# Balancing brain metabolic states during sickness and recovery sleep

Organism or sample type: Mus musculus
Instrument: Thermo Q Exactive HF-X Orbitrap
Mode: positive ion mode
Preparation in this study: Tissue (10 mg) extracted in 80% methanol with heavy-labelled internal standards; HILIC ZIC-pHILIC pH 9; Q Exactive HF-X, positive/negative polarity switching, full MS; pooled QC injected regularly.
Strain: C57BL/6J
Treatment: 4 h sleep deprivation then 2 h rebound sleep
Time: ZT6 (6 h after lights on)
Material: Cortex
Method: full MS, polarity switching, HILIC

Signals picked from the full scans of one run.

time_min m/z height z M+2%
1.65 239.2368 9.0e5 - -
1.65 594.3764 8.0e5 - -
1.65 172.1695 7.3e5 - -
1.67 156.1383 2.9e6 1 -
1.67 784.5829 1.9e6 - -
1.67 502.2921 1.7e6 - -
1.67 323.3054 9.2e5 - -
1.67 256.2720 6.8e5 - -
1.67 272.2217 6.4e5 - -
1.67 229.1434 6.2e5 - -
1.69 480.3079 2.4e6 1 -
1.69 285.3382 1.2e6 - -
1.69 274.2009 1.2e6 - -
1.69 344.3269 1.1e6 - -
1.69 749.5306 6.7e5 - -
1.69 361.2733 5.1e5 - -
1.69 170.1539 4.6e5 - -
1.71 568.3393 3.2e6 1 -
1.71 428.3730 1.7e6 - -
1.71 550.3861 1.5e6 - -
1.71 448.3415 1.1e6 - -
1.71 574.2324 1.1e6 - -
1.71 155.1066 8.1e5 - -
1.71 111.0804 7.7e5 - -
1.72 172.1331 5.1e6 - -
1.72 544.3391 4.2e6 1 -
1.72 360.0604 2.1e6 - -
1.72 122.0964 1.6e6 - -
1.72 186.1488 1.4e6 - -
1.72 232.1905 1.1e6 - -
1.72 466.3289 1.0e6 - -
1.72 260.2220 9.0e5 - -
1.72 580.3601 8.3e5 - -
1.72 480.3446 7.5e5 - -
1.72 123.0804 6.4e5 - -
1.72 183.1016 4.7e5 - -
1.72 384.0604 4.2e5 - -
1.74 220.1096 2.7e6 - -
1.74 424.3417 2.0e6 1 -
1.74 344.2276 1.1e6 - -
1.74 438.2975 1.0e6 - -
1.74 207.1240 7.3e5 - -
1.74 343.0339 6.3e5 - -
1.74 546.3554 6.0e5 - -
1.76 520.3395 3.3e6 1 -
1.76 256.1307 3.2e6 - -
1.76 108.0807 7.3e5 - -
1.76 129.0910 6.4e5 - -
1.76 410.2381 6.2e5 - -
1.76 510.3548 5.8e5 - -
1.76 327.2011 5.1e5 - -
1.76 284.3828 4.9e5 - -
1.78 206.1750 4.0e6 - -
1.78 185.1285 2.0e6 - -
1.78 494.3238 1.7e6 1 -
1.78 300.2013 1.4e6 - -
1.78 283.1752 1.1e6 - -
1.78 253.1545 9.6e5 - -
1.78 292.2116 9.6e5 - -
1.78 141.0910 7.2e5 - -
1.78 394.2946 7.0e5 - -
1.80 370.2947 5.1e6 1 -
1.80 239.1487 3.8e6 - -
1.80 166.0975 2.1e6 - -
1.80 116.1070 1.9e6 - -
1.80 238.1201 1.7e6 - -
1.80 240.2321 1.0e6 - -
1.80 158.1176 9.5e5 - -
1.80 188.0917 7.6e5 - -
1.80 371.3264 6.5e5 - -
1.80 174.1126 5.1e5 - -
1.80 382.1994 4.7e5 - -
1.82 156.1383 5.0e6 - -
1.82 344.2791 4.7e6 - -
1.82 195.1226 4.2e6 - -
1.82 200.1452 2.8e6 - -
1.82 98.0964 2.4e6 - -
1.82 176.1281 1.9e6 - -
1.82 98.0713 1.6e6 - -
1.82 202.1072 1.5e6 - -
1.82 172.0968 1.5e6 - -
1.82 188.1282 1.5e6 - -
1.82 151.0965 1.3e6 - -
1.82 193.1567 1.3e6 - -
1.82 299.1486 1.1e6 - -
1.82 160.0968 9.3e5 - -
1.82 165.1135 8.1e5 - -
1.82 257.1492 8.0e5 - -
1.82 212.1491 7.8e5 - -
1.82 126.0550 7.1e5 - -
1.82 240.1228 6.0e5 - -
1.82 95.0603 5.7e5 - -
1.82 167.1066 5.3e5 - -
1.82 313.1756 4.9e5 - -
1.82 361.3214 3.3e5 - -
1.84 248.2219 2.2e6 - -
1.84 204.0532 1.8e6 - -
1.84 284.3360 1.7e6 - -
1.84 101.0709 1.2e6 - -
1.84 232.1543 1.0e6 - -
1.84 387.3577 9.1e5 - -
1.84 199.0559 8.7e5 - -
1.84 116.0706 7.3e5 - -
1.84 187.0964 6.0e5 - -
1.84 154.0862 4.2e5 - -
1.84 142.0863 4.1e5 - -
1.85 239.1059 1.4e6 - -
1.85 212.0887 1.3e6 - -
1.85 537.1650 4.4e5 - -
1.85 198.9532 3.5e5 - -
1.87 210.1336 4.7e6 - -
1.87 147.0805 5.9e5 - -
1.87 213.0922 5.4e5 - -
1.87 244.1178 5.1e5 - -
1.87 126.0913 4.0e5 - -
1.87 464.1428 3.4e5 - -
1.87 120.0655 3.0e5 - -
1.87 183.1241 3.0e5 - -
1.89 176.9713 3.2e6 - -
1.89 125.0362 1.5e6 - -
1.89 369.3513 1.2e6 - -
1.89 130.0499 1.2e6 - -
1.89 168.0689 5.3e5 - -
1.89 177.0870 4.5e5 - -
1.89 639.3112 3.2e5 - -
1.89 793.5568 3.2e5 - -
1.89 521.2162 3.0e5 - -
1.91 224.1280 3.9e6 1 -
1.91 86.0600 1.7e6 - -
1.91 423.1825 1.6e6 1 -
1.91 106.0862 6.2e5 - -
1.91 125.1073 4.3e5 - -
1.91 222.1124 3.8e5 - -
1.91 90.0914 3.6e5 - -
1.91 176.0918 3.4e5 - -
1.91 752.5578 3.3e5 - -
1.91 211.0966 3.3e5 - -
1.91 308.0909 3.0e5 - -
1.91 610.1835 2.7e5 - -
1.91 166.0862 2.4e5 - -
1.93 234.0769 3.1e6 - -
1.93 122.0812 2.2e6 - -
1.93 212.0892 1.5e6 - -
1.93 315.1581 1.0e6 - -
1.93 327.0078 6.6e5 - -
1.93 148.0968 6.3e5 - -
1.93 212.1035 4.2e5 - -
1.93 211.1369 4.2e5 - -
1.93 136.0618 3.5e5 - -
1.93 166.1074 3.1e5 - -
1.93 217.9978 2.8e5 - -
1.93 212.1123 2.6e5 - -
1.95 105.0740 1.3e6 - -
1.95 212.0697 1.2e6 - -
1.95 445.1645 3.7e5 - -
1.95 776.5583 3.3e5 - -
1.95 161.0961 2.9e5 - -
1.95 656.3378 2.6e5 - -
1.95 717.4772 2.6e5 - -
1.95 79.3838 2.4e5 - -
1.95 749.5303 2.4e5 - -
1.97 212.1187 8.5e5 - -
1.97 462.3782 4.5e5 - -
1.97 251.0466 3.1e5 - -
1.99 250.0508 9.5e5 - -
1.99 236.0728 2.5e5 - -
1.99 235.0804 2.5e5 - -
2.00 554.3812 3.0e5 - -
2.00 105.0699 2.8e5 - -
2.02 190.0498 5.5e5 - -
2.02 314.1464 4.5e5 - -
2.02 285.2883 3.4e5 - -
2.02 397.2713 3.3e5 - -
2.02 538.1618 3.0e5 - -
2.02 812.6067 3.0e5 - -
2.02 250.9877 2.7e5 - -
2.04 184.1696 2.2e6 1 -
2.04 284.3345 1.3e6 - -
2.04 212.1208 7.5e5 - -
2.04 784.5819 4.8e5 - -
2.04 353.2659 3.4e5 - -
2.04 280.1622 3.0e5 - -
2.04 249.1847 2.7e5 - -
2.04 331.0018 2.4e5 - -
2.14 202.1801 3.4e6 - -
2.14 123.0659 3.8e5 - -
2.15 284.2863 9.6e5 - -
2.17 902.8160 3.2e5 - -
2.19 146.9803 2.4e6 - -
2.21 144.9821 5.6e6 - -
2.21 233.9147 4.3e5 - -
2.23 235.9129 3.8e5 - -
2.25 134.0448 2.6e5 - -
2.28 219.1743 4.3e5 - -
2.30 146.9803 2.3e6 - -
2.30 177.0870 3.4e5 - -
2.32 114.0662 1.2e6 - -
2.36 124.0869 3.5e6 - -
2.38 128.1069 5.9e6 - -
2.38 135.1015 3.2e6 - -
2.40 203.1835 6.0e6 - -
2.40 222.0525 3.7e6 - -
2.40 119.0855 9.6e5 - -
2.40 181.0063 2.6e5 - -
2.42 210.1487 3.4e5 - -
2.51 85.0760 1.7e6 - -
2.55 328.2558 2.8e5 - -
2.56 202.2046 4.0e5 - -
2.58 517.4289 8.4e5 1 -
2.58 489.3975 4.3e5 - -
2.60 383.3151 4.6e5 - -
2.62 85.0759 4.6e6 - -
2.62 98.0712 2.8e6 - -
2.62 664.4563 2.5e5 - -
2.64 104.1069 6.5e5 - -
2.64 572.4878 3.6e5 - -
2.64 647.4580 3.6e5 - -
2.64 183.1016 2.9e5 - -
2.66 135.1015 3.2e6 - -
2.66 202.1745 1.1e6 - -
2.66 545.4601 5.2e5 - -
2.68 74.0600 4.0e6 - -
2.68 101.0346 1.8e6 - -
2.68 76.0393 1.2e6 - -
2.68 202.2026 8.0e5 - -
2.68 115.0502 7.5e5 - -
2.70 99.0553 4.8e6 - -
2.70 81.0447 1.4e6 - -
2.70 207.1240 1.4e6 - -
2.71 526.2923 1.2e6 1 -
2.71 161.0822 6.8e5 - -
2.71 188.0931 6.5e5 - -
2.71 204.1243 5.2e5 - -
2.71 187.0978 2.6e5 - -
2.73 132.1019 3.7e6 1 -
2.73 151.0978 3.4e6 - -
2.73 464.3132 9.1e5 1 -
2.75 426.3571 9.1e5 - -
2.75 209.1032 3.2e5 - -
2.75 365.2067 2.8e5 - -
2.77 122.0964 3.8e5 - -
2.81 262.1436 2.9e5 - -
2.83 102.0913 4.3e6 - -
2.83 239.1485 4.5e5 - -
2.83 191.0855 3.8e5 - -
2.83 383.2170 3.0e5 - -
2.83 221.1697 2.6e5 - -
2.83 260.1278 2.6e5 - -
2.85 200.0930 3.4e5 - -
2.85 256.1752 3.2e5 - -
2.85 419.3151 2.5e5 - -
2.86 136.0869 3.9e6 - -
2.86 482.3237 5.4e5 - -
2.86 152.1012 3.9e5 - -
2.86 137.0710 3.7e5 - -
2.86 192.0880 3.4e5 - -
2.86 232.1191 2.9e5 - -
2.88 136.0216 1.5e6 - -
2.90 132.1019 3.5e6 - -
2.90 124.0971 1.7e6 - -
2.90 195.1226 8.4e5 - -
2.90 193.1335 6.0e5 - -
2.90 438.2974 4.0e5 - -
2.90 124.0843 3.6e5 - -
2.90 300.2013 2.6e5 - -
2.92 122.0713 5.9e6 - -
2.92 74.0600 5.7e6 - -
2.92 101.0346 5.5e6 - -
2.92 137.0822 5.1e6 - -
2.92 165.1135 4.6e6 - -
2.92 210.0794 4.3e6 - -
2.92 140.0818 4.0e6 - -
2.92 73.0760 3.4e6 - -
2.92 149.0822 3.2e6 - -
2.92 166.0975 2.8e6 - -
2.92 125.0821 2.7e6 - -
2.92 190.1087 2.5e6 - -
2.92 176.0930 2.4e6 - -
2.92 109.0760 1.8e6 - -
2.92 188.0931 1.6e6 - -
2.92 177.1135 1.5e6 - -
2.92 167.0927 1.4e6 - -
2.92 164.0931 1.4e6 - -
2.92 148.0869 1.4e6 - -
2.92 100.0756 1.4e6 - -
2.92 204.1241 1.2e6 - -
2.92 217.1193 1.2e6 - -
2.92 127.0866 1.2e6 - -
2.92 181.1083 1.0e6 - -
2.92 121.0760 1.0e6 - -
2.92 230.1399 8.4e5 - -
2.92 130.0975 8.3e5 - -
2.92 229.1196 8.3e5 - -
2.92 480.3080 8.2e5 - -
2.92 135.0665 8.2e5 - -
2.92 313.1753 6.7e5 - -
2.92 169.1083 6.6e5 - -
2.92 111.0552 6.0e5 - -
2.92 100.0505 5.9e5 - -
2.92 216.1242 5.2e5 - -
2.92 120.0557 4.9e5 - -
2.92 142.0611 4.9e5 - -
2.92 172.0716 4.7e5 - -
2.92 155.0927 4.6e5 - -
2.92 306.1810 4.4e5 - -
2.92 208.1078 4.4e5 - -
2.92 256.1303 4.3e5 - -
2.92 174.0774 4.1e5 - -
2.92 191.1290 3.9e5 - -
2.92 180.1594 3.8e5 - -
2.92 256.1653 3.6e5 - -
2.92 190.0973 3.5e5 - -
2.94 101.0709 6.1e6 - -
2.94 524.3707 4.9e6 1 -
2.94 87.0917 4.6e6 - -
2.94 111.0917 4.3e6 - -
2.94 153.1135 4.2e6 - -
2.94 84.0556 4.0e6 - -
2.94 163.0978 3.9e6 1 -
2.94 113.0709 3.8e6 - -
2.94 138.1026 3.1e6 - -
2.94 95.0604 3.0e6 - -
2.94 400.3415 2.4e6 1 -
2.94 130.0862 2.4e6 - -
2.94 574.2320 2.3e6 - -
2.94 106.0863 2.3e6 - -
2.94 139.0978 2.1e6 - -
2.94 99.0917 2.0e6 - -
2.94 115.0866 1.8e6 - -
2.94 114.1025 1.7e6 - -
2.94 454.2922 1.6e6 - -
2.94 103.0866 1.5e6 - -
2.94 142.0975 1.5e6 - -
2.94 87.0553 1.5e6 - -
2.94 115.0502 1.5e6 - -
2.94 140.1182 1.4e6 - -
2.94 152.1181 1.3e6 - -
2.94 161.0822 1.3e6 - -
2.94 70.0651 1.2e6 - -
2.94 126.0662 1.2e6 - -
2.94 154.0975 1.1e6 - -
2.94 134.0712 1.0e6 - -
2.94 179.0927 1.0e6 - -
2.94 138.0662 1.0e6 - -
2.94 152.0819 1.0e6 - -
2.94 89.0709 9.5e5 - -
2.94 165.0771 9.3e5 - -
2.94 117.0658 9.2e5 - -
2.94 94.0651 9.0e5 - -
2.94 129.1022 7.6e5 - -
2.94 108.0556 7.1e5 - -
2.94 82.0651 6.7e5 - -
2.94 144.0768 6.5e5 - -
2.94 219.1345 6.1e5 - -
2.94 230.2476 6.0e5 - -
2.94 119.0604 5.5e5 - -
2.94 129.0658 5.3e5 - -
2.94 156.0768 5.2e5 - -
2.94 108.0807 4.5e5 - -
2.94 170.0924 4.1e5 - -
2.94 313.2735 2.4e5 - -
2.96 372.3103 4.2e6 - -
2.96 203.0184 3.7e6 - -
2.96 201.3464 3.6e6 - -
2.96 146.1175 3.6e6 - -
2.96 80.0494 3.1e6 - -
2.96 310.1772 2.7e6 - -
2.96 184.1695 2.3e6 - -
2.96 99.0791 2.0e6 - -
2.96 176.0376 1.9e6 - -
2.96 142.1225 1.2e6 - -
2.96 520.3393 1.0e6 - -
2.96 125.0839 1.0e6 - -
2.96 164.0818 9.0e5 - -
2.96 310.2219 8.8e5 - -
2.96 72.0807 8.4e5 - -
2.96 228.1232 7.8e5 - -
2.96 121.0637 7.6e5 - -
2.96 168.1230 6.0e5 - -
2.96 246.1870 6.0e5 - -
2.96 903.8179 5.7e5 - -
2.96 139.0743 5.2e5 - -
2.96 345.2382 4.6e5 - -
2.96 118.0651 4.2e5 - -
2.98 124.0523 4.8e6 - -
2.98 298.0964 4.1e6 - -
2.98 296.0988 3.1e6 - -
2.98 271.0743 2.2e6 - -
2.98 309.1540 1.6e6 - -
2.98 147.0764 1.5e6 - -
2.98 126.0742 1.4e6 - -
2.98 188.1281 1.3e6 - -
2.98 170.1174 1.3e6 - -
2.98 182.0482 1.2e6 - -
2.98 147.0652 1.2e6 - -
2.98 139.0501 1.2e6 - -
2.98 773.9423 1.1e6 - -
2.98 96.0444 1.0e6 - -
2.98 187.0970 8.5e5 - -
2.98 110.0600 7.8e5 - -
